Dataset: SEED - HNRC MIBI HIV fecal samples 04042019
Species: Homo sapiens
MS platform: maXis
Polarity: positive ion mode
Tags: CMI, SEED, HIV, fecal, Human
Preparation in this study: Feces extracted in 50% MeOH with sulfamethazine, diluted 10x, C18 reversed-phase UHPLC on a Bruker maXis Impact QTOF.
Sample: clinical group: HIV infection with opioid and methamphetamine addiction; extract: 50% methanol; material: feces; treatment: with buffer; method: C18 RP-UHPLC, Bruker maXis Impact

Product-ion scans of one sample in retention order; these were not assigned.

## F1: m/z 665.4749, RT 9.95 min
{133.0848 / 3; 264.2690 / 7; 277.2189 / 5; 339.2510 / 18; 340.2554 / 3; 421.2678 / 4; 629.4749 / 16; 630.4807 / 7; 663.4942 / 22; 665.4783 / 100}

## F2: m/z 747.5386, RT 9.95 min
{162.9073 / 2; 163.1488 / 2; 463.3549 / 4; 466.2964 / 2; 467.3010 / 2; 578.5150 / 2; 629.4711 / 6; 745.5250 / 2; 745.6085 / 5; 747.5388 / 100}

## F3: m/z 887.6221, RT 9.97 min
{277.2127 / 1; 307.2640 / 2; 308.2665 / 2; 884.6682 / 1; 887.6223 / 100}

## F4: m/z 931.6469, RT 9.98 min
{277.2224 / 1; 651.4208 / 1; 927.6871 / 1; 928.6917 / 1; 931.6470 / 100}

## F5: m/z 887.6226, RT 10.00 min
{233.1920 / 1; 307.2658 / 1; 308.2661 / 1; 884.6812 / 1; 887.6214 / 100}

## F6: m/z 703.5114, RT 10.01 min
{223.0633 / 3; 355.0693 / 8; 373.1677 / 3; 670.4866 / 11; 671.4645 / 4; 700.4988 / 17; 701.4343 / 6; 701.4882 / 6; 701.5462 / 3; 703.5135 / 100}

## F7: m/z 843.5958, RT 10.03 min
{307.2625 / 1; 308.2678 / 1; 677.5097 / 1; 843.5961 / 100}

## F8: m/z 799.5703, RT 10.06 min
{307.2664 / 1; 308.2674 / 1; 799.5700 / 100}

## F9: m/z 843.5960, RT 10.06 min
{233.1926 / 1; 269.2464 / 2; 307.2639 / 2; 308.2670 / 1; 397.2786 / 1; 675.4957 / 7; 676.4995 / 3; 677.5124 / 4; 678.5118 / 1; 843.5964 / 100}

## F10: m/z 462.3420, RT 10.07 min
{460.3281 / 3; 460.4577 / 3; 462.3412 / 100}

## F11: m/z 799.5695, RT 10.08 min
{269.2512 / 1; 307.2646 / 1; 308.2707 / 1; 799.5695 / 100}

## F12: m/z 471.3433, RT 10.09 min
{104.9932 / 51; 208.0415 / 9; 209.0474 / 6; 411.3199 / 13; 412.3274 / 8; 469.3175 / 5; 471.3413 / 100}
